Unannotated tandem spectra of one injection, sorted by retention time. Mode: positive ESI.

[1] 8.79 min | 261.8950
(210.889 999)
(240.980 960)
(233.902 617)
(235.897 529)
(251.913 529)
(253.905 500)
(255.985 421)
(192.871 392)
(193.887 382)
(243.882 382)
(228.892 372)
(184.890 343)
(192.998 333)
(202.873 333)
(235.801 313)
(182.867 304)
(204.866 294)
(166.051 284)

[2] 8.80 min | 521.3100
(521.312 999)
(299.068 250)
(183.060 151)
(197.077 147)
(416.037 108)
(274.789 106)
(125.129 99)
(267.004 88)
(353.167 88)
(78.947 86)
(85.062 86)
(261.975 86)
(225.024 84)
(344.979 84)
(113.061 82)
(271.118 73)
(209.015 71)
(345.995 71)

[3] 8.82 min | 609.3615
(609.362 999)
(175.078 54)
(569.370 51)
(337.113 47)
(497.222 46)
(139.075 44)
(168.113 44)
(287.114 44)
(101.097 43)
(324.828 43)
(322.218 40)
(211.067 39)
(565.030 39)
(118.064 37)
(270.997 36)
(123.040 35)
(449.204 35)
(483.921 35)

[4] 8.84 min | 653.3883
(653.390 999)
(337.107 880)
(338.105 144)
(380.249 66)
(498.242 60)
(153.003 55)
(208.967 54)
(337.164 54)
(467.231 53)
(251.126 51)
(277.177 51)
(209.085 50)
(337.916 50)
(339.128 50)
(651.348 50)
(215.131 47)
(157.122 46)
(167.057 46)

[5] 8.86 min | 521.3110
(521.312 999)
(223.064 230)
(284.027 141)
(123.039 137)
(123.116 127)
(177.980 125)
(299.081 125)
(225.042 114)
(132.109 93)
(194.027 90)
(519.242 90)
(115.074 88)
(182.050 86)
(183.094 81)
(227.017 81)
(478.049 81)
(184.913 79)
(471.236 79)

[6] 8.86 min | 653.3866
(653.389 999)
(337.105 765)
(338.109 212)
(449.389 72)
(282.298 70)
(141.060 67)
(223.012 66)
(541.246 64)
(111.078 62)
(369.323 62)
(651.667 59)
(497.312 56)
(591.286 56)
(488.485 54)
(632.600 54)
(208.914 51)
(243.117 50)
(273.101 50)

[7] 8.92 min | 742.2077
(117.091 999)
(175.131 892)
(108.087 887)
(137.106 575)
(87.042 483)
(233.173 335)
(225.045 327)
(115.077 309)
(99.080 299)
(147.065 281)
(166.133 268)
(299.060 235)
(429.090 233)
(157.130 194)
(118.092 179)
(101.095 176)
(97.067 171)
(291.215 171)

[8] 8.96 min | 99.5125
(97.009 999)
(98.006 427)
(88.005 378)
(89.005 164)
(83.999 61)
(76.933 57)
(88.076 15)

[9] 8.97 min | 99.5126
(97.009 999)
(88.005 411)
(78.999 126)
(98.007 82)
(84.000 49)
(92.998 40)
(89.003 31)

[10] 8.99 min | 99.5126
(88.004 999)
(97.009 907)
(98.007 357)
(78.999 226)
(88.932 147)
(83.996 144)

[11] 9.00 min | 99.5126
(97.009 999)
(88.003 406)
(98.007 180)
(89.002 101)

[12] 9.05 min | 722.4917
(663.453 999)
(495.264 448)
(439.209 356)
(383.144 177)
(327.079 172)
(607.400 168)
(664.460 167)
(440.207 157)
(608.387 130)
(685.435 128)
(496.277 126)
(117.093 90)
(141.093 71)
(186.130 69)
(328.088 66)
(441.210 65)
(665.458 61)
(719.714 56)

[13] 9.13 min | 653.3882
(653.389 999)
(337.107 753)
(338.107 217)
(633.644 58)
(607.378 57)
(155.034 50)
(221.086 50)
(397.157 50)
(179.105 48)
(607.458 46)
(81.068 45)
(282.277 45)
(307.151 45)
(184.981 44)
(77.023 43)
(81.026 42)
(177.112 42)
(160.122 41)

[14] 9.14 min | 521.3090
(521.312 999)
(227.025 103)
(223.056 85)
(109.070 82)
(207.030 74)
(188.904 68)
(337.855 67)
(359.043 57)
(281.057 53)
(253.146 51)
(174.994 50)
(111.040 48)
(449.262 48)
(175.131 47)
(190.907 47)
(86.097 46)
(219.800 43)
(225.032 43)

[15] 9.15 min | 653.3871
(337.107 999)
(653.387 998)
(338.112 205)
(186.122 106)
(284.286 85)
(99.078 74)
(632.629 66)
(181.088 54)
(650.632 54)
(80.946 52)
(267.119 52)
(158.073 50)
(95.085 48)
(157.000 45)
(166.132 45)
(197.083 45)
(483.734 44)
(117.092 43)

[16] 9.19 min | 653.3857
(337.106 999)
(653.391 782)
(338.108 237)
(264.275 69)
(633.650 50)
(651.635 49)
(651.214 38)
(400.254 37)
(341.168 34)
(634.655 33)
(632.646 32)
(636.622 31)
(389.272 31)
(427.104 31)
(153.053 29)
(179.066 29)
(117.088 28)
(284.303 28)

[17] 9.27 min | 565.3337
(565.336 999)
(327.342 166)
(310.312 131)
(282.282 62)
(283.287 62)
(299.303 62)
(281.293 45)
(117.090 42)
(111.043 41)
(309.328 41)
(183.066 37)
(115.074 36)
(89.062 35)
(337.111 34)
(453.207 34)
(184.071 34)
(421.199 31)
(214.890 31)

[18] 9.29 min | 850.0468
(808.001 999)
(809.003 254)
(675.978 153)
(227.926 80)
(655.977 72)
(245.942 64)
(117.091 54)
(212.915 52)
(676.974 52)
(248.927 40)
(157.126 39)
(246.924 38)
(391.943 37)
(573.371 34)
(451.952 34)
(436.933 33)
(92.031 32)
(99.081 32)

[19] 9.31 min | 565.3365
(565.338 999)
(310.314 364)
(282.281 264)
(283.281 194)
(299.301 166)
(327.334 138)
(281.297 108)
(300.312 71)
(175.138 61)
(121.069 59)
(309.327 56)
(328.344 55)
(163.151 47)
(214.078 47)
(311.311 47)
(517.382 45)
(400.163 44)
(186.973 43)

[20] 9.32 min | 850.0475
(808.001 999)
(808.993 125)
(850.047 112)
(283.265 78)
(675.983 72)
(245.937 71)
(227.928 57)
(212.917 56)
(543.963 44)
(371.101 43)
(115.074 36)
(204.156 35)
(149.135 34)
(243.941 34)
(846.646 32)
(523.467 31)
(300.108 31)
(153.128 28)

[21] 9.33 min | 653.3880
(653.390 999)
(337.111 515)
(175.136 103)
(338.113 99)
(267.290 77)
(123.081 52)
(214.097 51)
(359.164 50)
(191.100 49)
(138.058 48)
(403.168 46)
(140.074 44)
(253.285 43)
(271.142 43)
(280.192 42)
(286.053 42)
(306.274 42)
(417.385 42)

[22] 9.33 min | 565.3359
(565.337 999)
(310.316 150)
(282.277 118)
(311.320 115)
(108.087 65)
(281.297 60)
(300.310 54)
(227.100 52)
(327.340 50)
(122.076 48)
(458.371 45)
(135.045 43)
(291.121 43)
(185.115 41)
(216.889 41)
(95.084 39)
(339.000 39)
(363.203 39)

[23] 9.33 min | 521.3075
(521.311 999)
(299.065 272)
(191.001 122)
(223.064 103)
(207.033 90)
(344.974 75)
(519.239 67)
(166.134 59)
(265.019 56)
(492.244 56)
(235.198 55)
(417.797 54)
(485.825 52)
(135.117 51)
(149.040 48)
(154.025 48)
(204.079 48)
(114.948 47)

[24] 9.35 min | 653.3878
(653.391 999)
(337.104 753)
(338.110 249)
(284.292 73)
(632.645 71)
(650.436 49)
(650.649 44)
(317.013 35)
(212.988 34)
(83.088 33)
(271.158 33)
(123.040 30)
(282.263 28)
(615.633 28)
(619.983 28)
(392.328 28)
(87.043 27)
(167.053 27)

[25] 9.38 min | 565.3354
(565.339 999)
(282.281 497)
(310.318 250)
(309.324 137)
(300.306 87)
(299.302 74)
(307.098 60)
(111.041 57)
(363.819 56)
(186.135 51)
(548.635 49)
(475.021 45)
(187.004 43)
(185.134 41)
(214.086 40)
(449.877 40)
(95.089 39)
(209.011 39)

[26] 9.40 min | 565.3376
(565.337 999)
(310.310 171)
(282.280 165)
(299.302 132)
(327.340 90)
(281.296 75)
(280.262 41)
(328.345 31)
(311.311 30)
(239.037 29)
(133.933 27)
(99.043 26)
(246.076 26)
(308.291 26)
(515.213 26)
(337.093 25)
(302.959 25)
(430.742 25)

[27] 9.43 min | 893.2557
(355.072 999)
(371.103 758)
(225.045 544)
(117.092 392)
(285.009 384)
(99.083 310)
(299.068 287)
(359.032 274)
(445.120 248)
(167.060 245)
(149.047 236)
(372.101 227)
(737.492 214)
(356.073 212)
(429.093 207)
(175.131 201)
(621.422 199)
(563.372 196)

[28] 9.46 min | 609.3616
(609.364 999)
(87.042 88)
(117.092 85)
(108.088 73)
(115.076 66)
(232.115 51)
(607.575 43)
(297.088 40)
(359.172 40)
(532.666 40)
(371.107 36)
(137.102 35)
(155.113 35)
(174.071 34)
(583.406 34)
(139.077 32)
(287.124 32)
(118.093 30)

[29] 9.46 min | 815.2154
(355.072 999)
(299.065 519)
(264.269 398)
(239.097 377)
(225.043 323)
(281.053 286)
(149.048 268)
(282.283 257)
(359.029 234)
(167.055 231)
(356.066 228)
(794.685 209)
(117.090 205)
(221.084 204)
(357.063 202)
(429.087 197)
(285.011 188)
(266.998 176)

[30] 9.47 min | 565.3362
(565.336 999)
(282.280 306)
(310.313 241)
(281.299 122)
(327.342 119)
(309.322 80)
(299.301 65)
(283.288 52)
(176.968 51)
(328.347 47)
(563.317 46)
(311.313 45)
(157.988 42)
(175.114 42)
(123.120 39)
(197.080 38)
(199.062 37)
(495.317 37)

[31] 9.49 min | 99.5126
(97.009 999)
(88.004 456)
(98.010 186)
(93.997 77)
(79.996 65)
(93.936 61)
(96.987 40)

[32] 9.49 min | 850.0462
(808.002 999)
(809.008 158)
(675.990 130)
(265.253 74)
(583.989 69)
(297.929 58)
(298.090 58)
(850.037 58)
(283.265 56)
(695.983 56)
(175.134 55)
(371.101 52)
(197.075 50)
(236.960 49)
(101.097 48)
(228.913 43)
(339.939 41)
(807.857 41)

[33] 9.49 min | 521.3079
(521.308 999)
(223.064 147)
(299.065 123)
(167.054 121)
(207.029 85)
(359.037 83)
(149.045 80)
(225.049 71)
(477.402 61)
(488.227 57)
(123.092 54)
(160.982 54)
(483.207 54)
(415.033 53)
(475.313 53)
(300.071 52)
(519.416 52)
(147.066 51)

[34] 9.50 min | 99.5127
(97.010 999)
(88.001 247)
(98.007 169)
(93.002 83)
(78.998 63)
(89.002 60)
(81.111 34)
(79.048 20)

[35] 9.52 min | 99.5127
(88.005 999)
(97.009 711)
(78.998 482)
(83.996 149)
(83.047 139)
(98.008 104)

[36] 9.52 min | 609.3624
(609.361 999)
(108.087 324)
(117.092 251)
(87.044 102)
(137.109 97)
(157.124 93)
(233.174 93)
(271.120 71)
(99.079 66)
(389.253 59)
(101.096 55)
(159.136 54)
(175.129 54)
(331.206 52)
(115.077 51)
(125.059 46)
(97.064 43)
(157.002 41)

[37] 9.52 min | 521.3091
(521.312 999)
(299.063 146)
(167.056 106)
(223.064 95)
(123.086 72)
(236.865 69)
(281.047 61)
(199.099 56)
(225.051 56)
(359.019 56)
(291.077 50)
(149.049 48)
(227.186 48)
(267.273 46)
(237.023 45)
(149.105 44)
(151.074 44)
(435.258 44)

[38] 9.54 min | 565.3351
(565.334 999)
(310.305 226)
(299.305 182)
(309.329 174)
(282.280 173)
(327.340 166)
(311.312 131)
(281.298 85)
(453.213 49)
(280.267 48)
(310.370 44)
(308.300 43)
(140.044 40)
(200.067 39)
(328.341 39)
(95.048 38)
(307.301 38)
(507.538 38)

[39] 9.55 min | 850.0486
(808.006 999)
(809.005 269)
(265.255 137)
(675.960 64)
(311.297 56)
(233.177 49)
(563.965 46)
(195.153 46)
(695.992 44)
(810.007 44)
(246.919 42)
(544.008 42)
(248.918 40)
(451.957 40)
(808.179 39)
(267.036 37)
(320.926 37)
(674.656 36)

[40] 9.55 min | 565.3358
(565.334 999)
(310.312 236)
(282.280 232)
(299.306 120)
(123.044 73)
(308.296 73)
(281.299 69)
(309.325 47)
(328.341 44)
(95.084 43)
(283.287 42)
(227.092 40)
(563.545 40)
(139.147 34)
(195.099 32)
(252.236 32)
(175.985 29)
(136.092 28)

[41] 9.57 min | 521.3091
(521.312 999)
(299.063 223)
(300.067 113)
(223.071 110)
(225.045 100)
(463.222 73)
(150.052 71)
(248.991 65)
(190.898 62)
(199.057 61)
(287.099 60)
(159.083 58)
(284.031 58)
(395.262 52)
(281.906 51)
(226.048 50)
(101.001 47)
(139.000 46)

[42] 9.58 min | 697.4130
(697.412 999)
(271.118 64)
(233.196 52)
(271.148 52)
(195.180 51)
(121.106 50)
(184.069 50)
(286.040 50)
(99.082 49)
(100.085 49)
(210.069 48)
(221.121 44)
(695.442 43)
(393.121 42)
(253.107 41)
(381.165 41)
(131.001 40)
(95.052 39)

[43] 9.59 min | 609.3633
(609.362 999)
(117.091 390)
(87.044 193)
(108.084 155)
(115.077 146)
(175.135 143)
(99.081 115)
(166.129 61)
(607.583 51)
(233.186 49)
(101.096 46)
(215.165 46)
(133.084 42)
(176.137 38)
(79.066 35)
(335.150 35)
(281.146 34)
(185.062 31)

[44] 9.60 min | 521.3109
(521.309 999)
(223.062 101)
(281.044 95)
(344.974 95)
(97.104 73)
(300.067 72)
(227.031 70)
(409.176 65)
(283.028 61)
(299.093 58)
(211.008 56)
(87.045 55)
(225.041 51)
(450.213 48)
(97.064 47)
(153.004 46)
(111.046 44)
(133.973 41)

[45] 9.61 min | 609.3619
(609.362 999)
(117.091 347)
(175.135 198)
(99.081 162)
(108.087 159)
(87.044 157)
(233.179 98)
(310.315 90)
(140.045 60)
(115.080 59)
(157.125 55)
(166.128 46)
(79.065 45)
(97.062 44)
(253.108 44)
(193.089 40)
(81.068 39)
(131.070 39)

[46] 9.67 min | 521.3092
(521.312 999)
(223.062 112)
(225.038 98)
(226.045 69)
(281.055 69)
(300.060 56)
(299.065 53)
(326.966 52)
(253.143 51)
(209.014 48)
(167.054 47)
(361.019 43)
(498.987 43)
(207.036 39)
(261.898 39)
(359.033 39)
(449.203 39)
(409.016 36)

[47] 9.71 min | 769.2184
(117.091 999)
(175.134 642)
(108.086 555)
(99.080 482)
(81.031 450)
(87.044 432)
(233.173 357)
(115.076 342)
(186.124 340)
(157.123 298)
(137.107 287)
(215.150 277)
(505.332 269)
(166.128 254)
(195.153 223)
(157.107 200)
(291.218 169)
(389.256 162)

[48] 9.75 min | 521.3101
(521.313 999)
(299.067 166)
(167.059 74)
(301.063 63)
(223.062 61)
(415.050 41)
(318.175 37)
(241.102 33)
(326.977 33)
(210.016 32)
(373.170 32)
(147.114 31)
(191.003 31)
(281.050 31)
(412.274 31)
(121.067 29)
(149.049 29)
(157.088 29)

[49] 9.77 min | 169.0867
(169.090 999)
(85.064 410)
(151.082 321)
(127.079 267)
(96.082 173)
(110.051 173)
(109.067 163)
(133.933 163)
(87.044 158)
(109.101 158)
(150.069 158)
(107.087 153)
(81.069 143)
(111.046 143)
(135.118 134)
(95.085 109)

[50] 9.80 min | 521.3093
(521.310 999)
(299.063 167)
(149.047 82)
(223.067 75)
(225.044 47)
(155.074 42)
(315.134 36)
(281.051 30)
(223.091 30)
(115.965 29)
(209.155 28)
(407.955 28)
(476.406 27)
(403.223 26)
(118.995 25)
(165.099 25)
(181.111 25)
(183.060 25)

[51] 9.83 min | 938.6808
(175.134 999)
(117.091 689)
(115.078 343)
(101.095 303)
(204.155 290)
(137.107 252)
(166.133 230)
(159.143 219)
(99.081 202)
(262.204 175)
(87.046 140)
(291.213 140)
(100.091 137)
(233.176 135)
(208.122 124)
(309.236 122)
(155.101 117)
(407.326 104)

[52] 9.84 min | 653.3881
(653.387 999)
(264.271 567)
(337.108 487)
(632.633 244)
(265.274 177)
(633.636 122)
(282.281 112)
(338.110 110)
(614.633 75)
(634.648 75)
(117.091 64)
(123.038 55)
(233.178 39)
(81.032 38)
(252.280 37)
(99.081 30)
(132.100 30)
(210.137 30)

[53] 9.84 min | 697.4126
(697.411 999)
(128.075 42)
(267.125 42)
(313.309 39)
(114.067 38)
(149.045 37)
(299.067 37)
(439.314 37)
(252.098 36)
(87.041 35)
(396.222 34)
(167.055 34)
(275.138 34)
(231.088 33)
(273.161 33)
(337.117 33)
(384.379 33)
(403.228 33)

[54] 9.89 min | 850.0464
(808.000 999)
(245.942 218)
(809.002 200)
(496.835 111)
(543.966 98)
(285.011 86)
(850.048 83)
(675.980 77)
(248.912 76)
(265.250 69)
(247.930 67)
(175.992 66)
(137.098 65)
(496.329 54)
(695.991 54)
(298.899 53)
(530.497 52)
(373.090 50)

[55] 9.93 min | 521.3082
(521.312 999)
(225.045 107)
(299.070 94)
(191.006 76)
(167.059 65)
(85.026 56)
(152.094 54)
(172.084 54)
(303.871 54)
(356.149 52)
(409.188 52)
(91.054 50)
(454.825 50)
(187.118 49)
(196.138 49)
(188.094 45)
(223.066 44)
(238.111 44)

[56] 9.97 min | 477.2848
(477.284 999)
(475.212 121)
(82.945 101)
(475.311 92)
(251.043 88)
(419.237 87)
(295.149 81)
(339.189 79)
(364.193 69)
(188.910 67)
(363.181 67)
(183.063 65)
(210.031 65)
(229.122 65)
(211.090 63)
(440.209 63)
(80.947 61)
(137.053 61)

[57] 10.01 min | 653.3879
(653.387 999)
(337.108 420)
(264.271 196)
(108.085 128)
(338.109 111)
(99.080 66)
(206.142 49)
(137.102 45)
(111.040 43)
(265.275 42)
(651.355 42)
(186.124 41)
(227.127 41)
(200.862 38)
(365.164 37)
(621.426 37)
(233.177 36)
(237.126 36)

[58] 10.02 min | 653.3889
(653.385 999)
(337.105 903)
(264.268 415)
(338.111 274)
(632.638 195)
(80.948 143)
(331.133 131)
(651.691 107)
(237.005 90)
(139.034 88)
(214.089 86)
(273.187 83)
(324.811 83)
(633.632 83)
(161.132 77)
(243.218 77)
(311.071 75)
(336.200 75)

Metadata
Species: Homo sapiens
Mass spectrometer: maXis
Treatment: antibiotic use within <1 week
Extract: 90% EtOH
Material: stool
Clinical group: vaginal birth
Project: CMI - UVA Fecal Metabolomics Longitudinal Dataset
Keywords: CMI, GNPS, Fecal, Metabolomics
